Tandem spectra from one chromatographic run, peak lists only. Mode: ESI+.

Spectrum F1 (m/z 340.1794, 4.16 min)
340.1776 100
177.1119 16
251.8777 12
129.9868 12
150.9727 11
215.1388 11
288.8973 11
237.0584 10
181.0856 10
160.0325 10
338.2727 10
133.0880 10
163.0527 10
311.1203 9
267.1169 9
303.1162 9
190.9651 9
205.0719 9
247.9388 9
185.9871 8
313.2106 8
324.1724 8

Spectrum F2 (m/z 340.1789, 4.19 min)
340.1777 100
251.1013 24
338.1010 22
329.6997 19
187.0716 17
277.1065 17
126.0531 16
251.1360 16
166.0934 14
337.6674 14
194.0882 14
244.9116 14
223.0985 14
146.0255 13
89.0568 13
293.1786 13
163.0730 12
236.8961 12
248.9018 12
338.3928 12
212.9987 12
337.7232 12

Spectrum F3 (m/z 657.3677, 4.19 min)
657.3608 100
654.3968 15
414.9564 13
418.1652 13
526.8672 13
201.9404 12
535.7206 12
588.0417 12
143.0816 12
393.9694 12
315.0219 12
654.9111 12
313.8962 11
436.9538 11
240.1325 11
311.0396 11
502.4838 11
525.9312 11
284.1273 11
355.1389 11
645.9830 11
545.6188 11

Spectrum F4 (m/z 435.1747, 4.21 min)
435.1735 100
384.2037 50
433.1709 28
202.0394 18
432.6723 16
223.9554 14
396.1766 13
212.0123 13
210.9472 13
177.0986 12
267.1462 12
383.1111 12
428.6608 12
363.1154 12
187.1369 12
421.9708 11
280.1260 11
140.1457 11
148.0598 11
317.9605 10
427.3885 10
393.0731 10

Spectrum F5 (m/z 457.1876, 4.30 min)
457.1824 100
406.2157 50
406.7175 29
454.1812 28
407.2194 23
454.6743 14
415.1227 13
417.4738 13
196.1566 12
407.7155 12
415.7108 11
129.1012 11
417.2114 11
186.9193 10
402.1568 10
434.0632 10
316.9926 10
223.1397 10
282.0547 10
110.0711 10
142.9396 10
289.0463 10

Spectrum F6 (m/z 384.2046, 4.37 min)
384.2037 100
361.0250 9
295.1946 9
313.2138 7
211.1209 7
219.0683 7
321.0200 7
155.0990 6
299.0109 6
102.9977 6
182.0995 6
118.0901 6
166.0986 6
359.1824 6
373.2388 6
252.9308 6
382.1849 6
352.0219 6
332.9602 6
210.1100 5
144.0784 5
247.1030 5

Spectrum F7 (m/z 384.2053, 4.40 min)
384.2037 100
351.0256 10
339.0083 8
210.1130 8
371.0159 8
166.0883 7
341.0175 7
308.0984 7
352.1526 7
378.1957 7
381.1930 7
255.0208 7
283.8089 7
300.9996 7
313.2232 7
206.0936 7
323.2346 7
373.0734 7
339.9727 7
236.9054 7
343.0179 6
361.0286 6

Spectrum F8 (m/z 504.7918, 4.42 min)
230.1124 100
226.1198 28
339.2024 26
307.1682 24
502.2563 20
198.1223 17
468.2444 15
438.2629 15
469.2486 15
116.0808 14
253.0351 14
353.4383 14
416.2344 14
463.2083 14
311.1379 13
440.2476 12
424.8497 12
243.1461 12
441.2743 12
446.9782 12
159.0923 12
352.0889 12

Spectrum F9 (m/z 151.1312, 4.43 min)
135.1036 100
134.0955 38
151.1299 30
120.0794 26
136.1076 20
121.0802 7
106.0004 7
110.0085 6
137.1136 6
122.0567 6
135.0636 6
134.1163 5
132.0027 5
128.9859 5
134.9873 5
122.0953 5
123.0503 5
133.0084 5
135.1608 4
107.0603 3
144.0887 3
136.0159 2

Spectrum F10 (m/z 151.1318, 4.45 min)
135.1034 100
151.1309 25
134.0952 23
110.0064 14
120.0795 13
106.0628 5
108.0841 5
131.9994 5
121.0846 5
130.9962 4
136.1073 4
105.0599 4

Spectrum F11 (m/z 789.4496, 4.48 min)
789.4417 100
171.0609 36
461.9757 19
478.4039 17
644.0078 17
620.3350 17
627.3985 14
267.1171 14
476.1691 14
187.0282 13
267.0813 13
634.2464 13
696.9354 13
479.0657 13
645.0125 13
710.8693 13
516.9334 12
201.1212 12
497.0782 12
767.2953 12
769.4578 12
371.0350 11

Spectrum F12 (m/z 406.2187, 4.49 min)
406.2150 100
120.0466 7
350.0418 7
184.9464 6
204.9380 6
237.1137 6
381.6985 6
390.1628 6
340.8649 6
214.9142 6
308.1438 6
375.1712 6
201.1296 6
271.0050 6
396.9099 6
229.9124 5
240.0308 5
227.1595 5
363.3317 5
404.2040 5
177.1154 5
317.1840 5

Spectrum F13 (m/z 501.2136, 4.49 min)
450.2418 100
501.2122 48
450.7413 45
229.1008 39
498.2088 28
451.2413 23
451.7708 22
327.6756 20
446.9993 20
401.7419 19
356.1621 18
498.6876 18
392.6906 16
499.1943 16
414.6971 16
129.0696 15
168.9190 15
499.2859 15
392.2018 14
399.1811 14
431.2525 14
184.0781 14

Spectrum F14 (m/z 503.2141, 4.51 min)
229.0951 100
184.0750 40
185.0789 28
156.0818 24
183.0922 24
230.0987 21
188.0706 20
300.9372 18
472.1169 16
328.1689 16
146.0663 16
356.1634 15
130.0657 15
341.2345 15
149.0616 15
200.1091 15
490.1317 14
231.1088 14
414.0891 14
501.2024 14
214.1154 14
344.6708 14

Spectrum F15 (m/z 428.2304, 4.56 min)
428.2288 100
407.0753 8
425.2208 8
417.2440 7
426.2274 7
232.1309 6
197.0831 6
405.1436 6
298.1646 5
316.1215 5
364.8317 5
409.1956 5
134.0848 5
398.6842 5
135.0914 5
144.0768 5
247.1091 5
210.1098 5
417.7370 5
254.1397 5
105.0334 4
218.1355 4

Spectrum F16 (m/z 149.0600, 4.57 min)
135.1039 100
134.0958 63
136.1076 20
120.0802 15
124.0214 12
106.0045 7
147.0663 7
104.0059 7
106.0619 6
110.0085 6
122.1007 6
91.0417 6
135.9393 5
132.0063 3
139.1697 3

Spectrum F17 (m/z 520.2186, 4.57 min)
472.7609 100
472.2568 75
520.2191 38
470.7863 24
500.2202 20
492.8454 19
346.9841 18
433.9845 18
359.0653 17
477.2075 17
477.4075 17
226.0990 17
473.2589 17
363.9655 17
189.0421 15
273.1322 15
282.0815 15
469.7772 15
218.1267 15
450.7309 15
470.2812 15
389.0983 15

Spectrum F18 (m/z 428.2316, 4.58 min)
428.2283 100
188.1021 14
417.2398 14
343.0621 11
366.8531 9
259.1531 9
400.8410 9
363.0701 9
309.2138 8
166.0904 8
212.1196 8
375.0248 8
398.8393 8
318.0779 8
348.7399 8
189.1681 7
214.9206 7
424.7515 7
425.2150 7
313.0929 7
207.9491 7
309.0074 7

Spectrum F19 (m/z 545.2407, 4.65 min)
545.2375 100
494.2696 63
494.7720 42
495.2784 16
485.2645 15
543.7234 15
542.7334 14
369.1210 13
379.4586 13
458.9824 13
455.9952 12
458.2322 12
331.1760 12
383.0882 12
452.9140 12
489.2208 12
318.1206 12
310.6680 11
495.7971 11
203.1018 11
542.2205 11
500.1627 11

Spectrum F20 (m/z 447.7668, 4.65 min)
439.2489 100
221.1377 91
254.1393 81
359.2368 73
133.0873 70
276.1548 66
439.7483 64
402.8998 63
188.1116 50
117.0866 50
288.9315 50
176.1044 48
255.1449 46
372.1785 46
366.9524 46
381.1974 46
210.1148 45
232.1278 45
224.9306 44
298.1676 44
177.1101 43
243.1460 43

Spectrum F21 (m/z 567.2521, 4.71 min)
567.2493 100
516.2744 69
516.7812 65
564.7245 31
517.2809 29
518.2874 26
517.7828 25
507.2689 18
512.6890 15
402.9676 15
477.8557 14
303.1962 13
427.1009 13
524.7693 13
424.9895 13
456.9805 12
528.5683 12
564.2353 12
565.2531 12
237.0556 12
548.1463 12
449.0847 11

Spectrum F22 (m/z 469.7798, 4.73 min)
469.7772 100
188.1035 77
133.0879 71
210.1116 66
462.2534 63
461.2668 62
447.2268 58
192.0117 43
230.1570 43
199.1223 41
166.0909 40
461.7673 40
152.0605 40
368.4176 38
417.2382 36
228.0003 36
235.1077 35
462.7676 35
397.2406 34
212.0066 33
298.1750 33
439.7505 33

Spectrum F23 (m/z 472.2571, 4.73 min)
472.2546 100
469.2449 17
461.2712 14
210.1113 12
461.7591 9
341.1848 8
188.1035 7
359.9711 7
420.2232 7
351.1972 7
166.0871 6
372.6930 6
469.7779 6
287.1378 6
368.0624 6
177.1094 6
241.1082 6
262.1251 6
178.1135 6
364.7178 6
436.6754 6
469.7290 6

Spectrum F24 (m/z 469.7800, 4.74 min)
461.2638 100
221.1351 55
295.1996 50
449.0130 47
276.1644 47
232.1300 46
210.1186 45
177.1135 44
381.9748 43
425.9377 41
156.9634 40
461.7560 37
133.0829 36
331.0093 36
321.1127 34
347.0065 34
425.2233 34
220.0916 33
254.1445 33
447.2356 33
102.0646 33
353.1430 33

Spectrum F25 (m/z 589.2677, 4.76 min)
589.2610 100
538.2959 85
538.7915 38
586.7554 27
524.2670 23
586.2474 21
539.7921 19
539.3005 18
587.2524 18
586.0438 14
587.3311 13
492.9870 13
221.0996 12
199.1027 12
557.0350 12
447.1973 11
508.9107 11
546.7860 10
397.0092 10
445.6541 10
526.3515 10
587.0484 10

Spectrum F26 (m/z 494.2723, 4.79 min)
494.2678 100
483.2770 15
491.7755 14
491.2616 13
133.0855 12
484.2767 8
483.7784 7
188.1021 6
210.1189 5
254.1451 5
412.0954 5
144.0755 5
166.0909 5
173.1222 5
470.2426 5
479.9419 5
252.1591 4
136.0787 4
120.0772 4
274.8684 4
139.0454 4
251.1173 4

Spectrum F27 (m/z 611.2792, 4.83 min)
611.2749 100
560.3138 89
560.8078 55
609.2748 47
608.7762 28
561.3309 25
568.2932 24
561.8144 20
568.7958 20
609.6107 19
287.1328 19
609.3953 18
551.3110 18
456.1426 17
600.2859 17
429.0937 16
469.1037 16
546.2793 16
230.1177 16
608.2454 16
428.2120 15
520.7367 15

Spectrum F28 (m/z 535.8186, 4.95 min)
527.3061 100
220.1211 85
525.8493 85
327.2016 78
210.1128 76
525.3275 75
535.8152 75
533.1306 74
133.0842 69
173.1154 68
257.0940 68
228.9027 67
221.1427 66
232.1297 66
392.1940 66
533.7741 66
461.1635 65
534.2570 65
222.1468 64
309.1263 64
366.0035 64
377.1939 63

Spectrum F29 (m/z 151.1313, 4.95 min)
135.1040 100
134.0970 39
151.1294 26
136.1077 12
141.0307 6
106.0660 6
118.9697 6
136.0879 6
121.0822 5
93.0734 5
120.0834 5
103.0482 5
137.1160 5
135.0413 5
73.9880 5
107.0809 5
110.0077 5
117.9776 5
134.0618 5
122.0194 4
132.0851 4
122.0907 4

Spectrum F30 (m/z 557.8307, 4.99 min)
549.3111 100
557.8311 97
140.1458 34
188.1020 34
546.8314 33
556.2711 33
166.0927 26
254.1404 26
159.1024 21
177.1174 21
276.1400 20
320.1817 20
555.8517 20
508.2597 19
221.1398 19
139.1345 19
232.1205 19
346.0506 19
370.2303 19
518.3777 19
194.1216 18
549.8149 18

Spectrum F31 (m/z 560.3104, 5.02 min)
560.3078 100
557.8195 33
396.8973 25
390.8979 19
412.9037 17
232.1357 15
320.2608 14
394.8904 14
242.9193 13
166.0986 13
265.9831 13
558.2854 13
557.7725 13
385.0341 13
246.1153 12
284.1509 12
329.1399 12
235.1087 12
549.8120 12
178.0827 12
506.1666 12
245.1359 12

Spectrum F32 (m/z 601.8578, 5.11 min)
601.8575 100
593.3415 45
133.0865 31
591.3643 25
590.8735 21
298.1613 21
331.2193 20
594.3434 19
599.3770 19
166.0883 18
179.1280 18
245.1672 18
447.9172 18
600.0889 18
312.1393 17
538.8392 17
291.1887 17
495.2254 17
584.1443 17
177.1147 17
291.1479 17
542.2679 16

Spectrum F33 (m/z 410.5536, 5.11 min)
408.8799 100
359.2457 49
367.0894 45
147.0374 44
235.7825 43
144.0736 41
362.0962 39
237.1444 38
266.1487 38
188.1048 37
254.1428 35
405.9573 35
164.9899 35
182.0001 35
361.6609 35
166.0880 34
173.1300 34
335.2519 34
409.0354 34
240.1172 32
148.0527 31
160.9882 31

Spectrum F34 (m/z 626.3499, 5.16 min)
623.0303 100
624.0342 53
626.3430 52
542.0077 18
624.3762 16
541.0045 12
622.0240 11
559.0112 8
624.2421 8
623.8785 8
615.3510 8
331.9513 7
476.9828 6
539.9995 6
548.4072 5
296.1098 5
229.9124 5
333.9399 5
477.9974 5
120.0794 5
269.9839 5
145.0795 5

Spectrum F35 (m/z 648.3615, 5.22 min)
648.3572 100
645.0126 32
645.8746 28
646.0122 20
646.3796 16
617.5128 15
139.0571 14
645.3454 14
131.0829 14
571.7004 14
255.0939 13
327.0383 12
638.8810 12
646.4893 12
524.9597 11
637.8680 11
638.3630 11
645.1490 11
508.6682 11
530.2441 11
593.3190 11
641.3482 11

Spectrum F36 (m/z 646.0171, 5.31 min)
644.0110 100
646.0105 11
243.1551 4
582.2266 4
495.6062 4
613.1241 4
346.9915 4
427.9402 4
562.8224 4
644.2242 4
385.0067 4
588.0468 4
377.9286 3
402.9115 3
573.9056 3
577.8074 3
393.9458 3
478.1688 3
264.1220 3
632.4333 3
576.1104 3
592.1221 3

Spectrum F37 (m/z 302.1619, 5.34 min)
302.1601 100
172.1138 22
116.0522 20
215.0485 11
107.0871 10
204.0827 9
97.0597 9
192.9837 9
256.0039 9
300.2850 9
198.9118 8
155.0122 8
220.0208 8
263.7354 8
275.0202 8
146.0640 8
212.0559 8
219.0389 7
225.0529 7
168.0820 7
221.0227 7
282.3022 7

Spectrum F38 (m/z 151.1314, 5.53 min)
135.1041 100
151.1297 31
134.0963 28
120.0803 12
136.1055 8
131.9990 5
91.0588 5
108.0800 4
118.0658 4
130.0050 4
106.0659 3
128.0158 3
121.9775 3
108.9902 3
122.0963 3
99.9863 3
117.0714 3
149.1200 3
134.9480 3
124.0746 3
132.0759 2
137.0716 2

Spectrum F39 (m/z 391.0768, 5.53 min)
391.0748 100
358.0101 42
279.0822 31
249.0711 31
360.0087 30
257.0675 29
165.9754 23
166.9851 21
181.0723 18
326.0565 18
301.1549 18
350.9546 18
190.9576 18
241.0556 18
262.0638 16
354.8428 16
255.0557 16
166.0718 15
174.0845 15
233.0827 15
311.9494 15
382.1030 15

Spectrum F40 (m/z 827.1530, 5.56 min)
781.1406 100
782.1470 88
827.1448 87
614.1578 53
615.1696 38
783.1508 27
616.1542 20
724.1304 20
542.1273 19
187.1479 15
377.0200 14
802.1366 14
824.9576 13
824.4581 13
312.1287 13
665.8146 13
779.1521 13
207.1033 12
583.7883 12
657.9298 12
643.9750 12
327.1751 12

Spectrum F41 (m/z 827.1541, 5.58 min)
781.1414 100
827.1497 69
614.1548 49
615.1624 42
782.1477 29
825.1529 23
783.1450 22
556.1431 13
617.2161 13
779.1514 10
747.9206 9
541.1376 8
825.4560 8
135.0053 8
635.1689 8
784.1474 8
825.3441 8
388.1136 8
391.1699 8
208.1356 8
481.4427 7
613.1708 7

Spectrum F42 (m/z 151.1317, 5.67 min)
135.1036 100
134.0957 30
136.1056 22
151.1304 19
120.0785 8
119.0768 5
134.0064 3
132.0050 3
107.0735 3
110.0043 3
148.1082 3
132.0461 3
122.0988 3
132.0804 3
106.0680 2
122.0479 2

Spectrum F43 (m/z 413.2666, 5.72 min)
391.0749 100
392.0751 39
166.9867 32
400.0906 23
249.0708 23
391.6872 17
331.2156 16
255.0824 15
263.0893 15
397.0367 15
288.0827 15
393.2232 15
241.0710 15
252.0452 14
254.0904 14
401.0710 14
240.0493 14
248.0623 14
261.0499 14
399.3401 14
247.0663 14
251.0825 14

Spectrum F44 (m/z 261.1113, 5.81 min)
261.1087 100
228.0903 15
244.1180 13
259.1402 13
218.9887 13
200.0866 12
201.0308 12
243.1737 12
199.1391 11
174.9547 10
203.0307 10
246.1277 10
252.8895 10
216.9877 10
232.0963 10
165.9780 10
238.0677 10
240.9103 10
146.0591 9
147.0638 9
154.9849 9
204.1467 9

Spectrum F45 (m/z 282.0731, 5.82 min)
115.0871 100
237.0162 37
259.0153 13
101.9480 13
149.0106 12
159.1174 12
143.0848 12
209.9483 12
194.0078 11
225.1065 11
238.0138 10
116.1023 10
179.0906 10
183.1132 10
263.0054 10
195.0054 10
166.9794 10
220.9604 10
255.0716 10
200.0895 9
239.8921 9
280.1927 9

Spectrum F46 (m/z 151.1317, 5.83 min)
135.1044 100
134.0961 27
151.1298 19
120.0790 17
136.1080 14
122.0919 7
132.0093 5
128.9882 5
106.0618 4
123.0989 4
137.1160 4
104.0059 4
133.9995 3
118.9176 3
91.0550 3
111.0861 3
107.0717 3
110.0106 3

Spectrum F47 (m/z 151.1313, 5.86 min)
135.1037 100
151.1304 28
134.0957 25
136.1056 10
120.0807 10
115.0539 7
128.0249 7
122.0787 6
94.0707 6
89.0137 5
132.9947 5
148.1156 5
121.0978 5
135.8690 5
110.9729 4
136.8854 4
93.0695 4
136.1761 4
125.0564 4
134.9388 3
106.0619 3

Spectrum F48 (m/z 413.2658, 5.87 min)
391.0774 100
400.0827 60
392.0784 28
255.0734 25
248.0676 22
269.0689 16
165.9797 16
249.0738 14
166.9864 13
278.0766 13
256.0801 12
413.2668 11
167.9921 11
401.0836 11
258.0735 9
270.0623 9
271.0017 9
392.9668 9
277.0834 8
309.0595 8
130.0527 8
247.0622 8

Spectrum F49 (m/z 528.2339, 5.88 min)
375.1515 100
376.1537 28
360.1333 14
326.6856 10
439.2532 9
257.1176 9
342.9661 9
349.8966 9
144.0768 9
232.1296 9
406.9241 8
311.1309 8
391.1895 8
405.1556 8
207.0574 8
293.1378 8
465.2023 8
330.1263 8
177.1093 8
279.0958 8
506.1531 8
319.0048 7

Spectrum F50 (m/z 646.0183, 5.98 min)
644.0099 100
646.0150 10
503.2473 4
530.0289 4
134.0871 4
376.9428 4
344.2242 4
467.2307 4
466.1860 4
330.8862 3
549.5357 3
509.9214 3
179.0241 3
160.1233 3
292.8279 3
324.0258 3
404.2030 3
644.3526 3
406.7437 3
604.5798 3
197.0831 3
300.9237 3

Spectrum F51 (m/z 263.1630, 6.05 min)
263.1614 100
261.1299 87
145.0987 59
164.9924 56
151.9966 55
159.0447 55
228.1325 52
131.0829 51
221.0759 51
237.0341 51
153.1200 50
161.9796 50
188.0175 50
214.2130 50
162.9333 49
193.0002 48
197.9698 47
200.9463 44
219.0123 37
218.0385 35
226.0422 35
111.0484 33

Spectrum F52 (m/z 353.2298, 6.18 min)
353.2293 100
232.0630 10
228.1024 10
318.9872 10
245.1142 9
207.9577 9
258.9514 9
338.9973 8
208.0524 8
239.1837 8
342.6641 8
191.9566 8
278.1180 8
282.9211 8
335.2191 7
163.1106 7
238.1138 7
281.0163 7
337.1312 7
267.9244 7
319.1223 7
289.9301 6

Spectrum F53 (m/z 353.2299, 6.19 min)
353.2282 100
260.9311 12
268.0221 10
282.9981 9
252.8959 8
218.0738 8
254.0334 8
199.0998 8
186.1094 7
294.9705 7
318.7526 7
153.0289 7
276.8913 7
322.0227 7
191.1440 7
147.0084 7
349.2195 7
181.0937 7
271.1263 7
234.1535 6
294.1405 6
292.9879 6

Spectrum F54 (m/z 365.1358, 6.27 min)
363.1077 100
365.1341 76
306.0391 24
249.9834 16
239.1161 14
202.0679 14
309.0879 14
210.9879 13
334.1014 13
95.0518 13
156.1069 13
264.9683 13
349.0857 13
281.0197 12
303.3591 12
307.0508 12
250.9912 12
299.1036 12
363.2902 11
189.0887 11
353.9550 11
131.0032 11

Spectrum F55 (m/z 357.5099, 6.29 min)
247.9819 100
220.9712 63
304.0439 34
176.9994 17
188.9968 15
158.9293 9
199.0802 6
270.1573 6
264.1881 5
268.9385 5
144.0100 5
294.9808 5
348.1085 5
331.2096 5
221.9738 5
348.6619 5
264.9942 5
168.9863 5
170.0928 5
150.8994 4
240.0124 4
333.1636 4

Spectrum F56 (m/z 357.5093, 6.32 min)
247.9827 100
236.0594 97
199.9616 44
304.0445 42
189.0018 40
172.1144 39
177.0004 35
173.1201 31
190.0169 24
237.0587 22
220.9726 21
221.0878 19
339.2064 17
163.0782 16
287.1278 16
167.9969 16
204.9623 16
174.1108 15
216.9849 14
123.0813 14
285.1181 14
305.0513 14

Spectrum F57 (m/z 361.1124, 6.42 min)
247.9851 100
220.9614 85
304.0479 47
361.1073 34
188.9957 32
119.0457 30
307.9833 30
341.0893 30
187.9193 29
281.0931 29
302.1644 28
223.1432 26
149.0035 26
205.0806 25
264.0717 25
189.0176 24
299.8510 24
177.0008 23
338.9864 23
359.1194 22
143.9265 22
175.9354 21

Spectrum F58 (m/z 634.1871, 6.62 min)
634.1817 100
575.1673 55
632.1776 39
518.1361 33
573.1565 28
573.1843 23
546.1433 20
183.9896 19
531.1472 18
212.1342 17
582.3660 17
544.1558 14
545.1544 14
603.1603 14
617.1619 12
251.1236 12
525.2609 12
492.9958 12
584.2887 12
339.1366 11
500.1314 11
516.1194 11

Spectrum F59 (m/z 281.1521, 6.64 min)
281.1492 100
265.2437 16
183.0030 15
101.9682 15
263.1637 15
195.1100 14
216.0887 13
149.1298 13
167.9866 13
279.0648 13
175.1049 13
261.1787 13
200.8814 12
241.0032 12
265.0493 12
136.9250 11
165.0078 11
191.1798 10
206.0365 10
245.1859 10
173.0594 9
194.1050 9

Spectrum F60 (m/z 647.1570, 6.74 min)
644.0092 100
645.0132 49
308.1299 11
547.9227 11
215.1448 10
623.0346 10
285.1046 9
377.1323 9
322.0542 9
614.7072 9
554.9890 9
520.8550 8
523.7249 8
630.0135 8
438.0697 8
476.9165 8
622.0356 8
419.1184 8
465.1081 8
510.8791 8
207.1062 8
406.9444 8

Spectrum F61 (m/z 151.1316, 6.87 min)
135.1041 100
151.1310 33
134.0957 29
120.0790 7
91.0550 7
107.0727 7
121.0867 6
136.1069 6
137.1111 5
94.0636 4
130.0687 3
94.0784 3
123.0923 3
111.0065 3
148.1122 3
131.9998 3
128.0204 3
116.9316 2
123.1100 2
135.9673 2
119.0799 2
143.8572 2

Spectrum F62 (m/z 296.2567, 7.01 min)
296.2550 100
246.1310 11
269.1344 10
189.0778 9
213.0569 8
184.9817 8
257.2537 8
274.3440 8
163.0732 7
181.0108 7
275.2579 7
169.1959 7
246.2185 7
258.2505 7
279.2011 7
282.0627 6
127.1101 6
214.9260 6
256.9090 6
167.9195 6
145.0987 6
205.0578 5

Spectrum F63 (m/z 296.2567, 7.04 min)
296.2545 100
257.2453 22
219.1214 13
251.0480 12
229.0473 12
211.0255 11
157.9824 11
193.9942 10
261.1466 9
292.1371 9
294.0997 9
212.9379 9
275.1358 9
262.0930 9
265.1303 8
130.0278 8
266.2592 8
190.0616 8
227.0188 8
247.2450 7
228.0905 7
277.1830 7

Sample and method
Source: Streptococcus sobrinus
Mass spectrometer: maXis
Preparation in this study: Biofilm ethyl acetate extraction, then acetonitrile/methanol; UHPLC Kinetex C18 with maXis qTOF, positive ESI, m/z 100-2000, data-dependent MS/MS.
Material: biofilm extract
Project: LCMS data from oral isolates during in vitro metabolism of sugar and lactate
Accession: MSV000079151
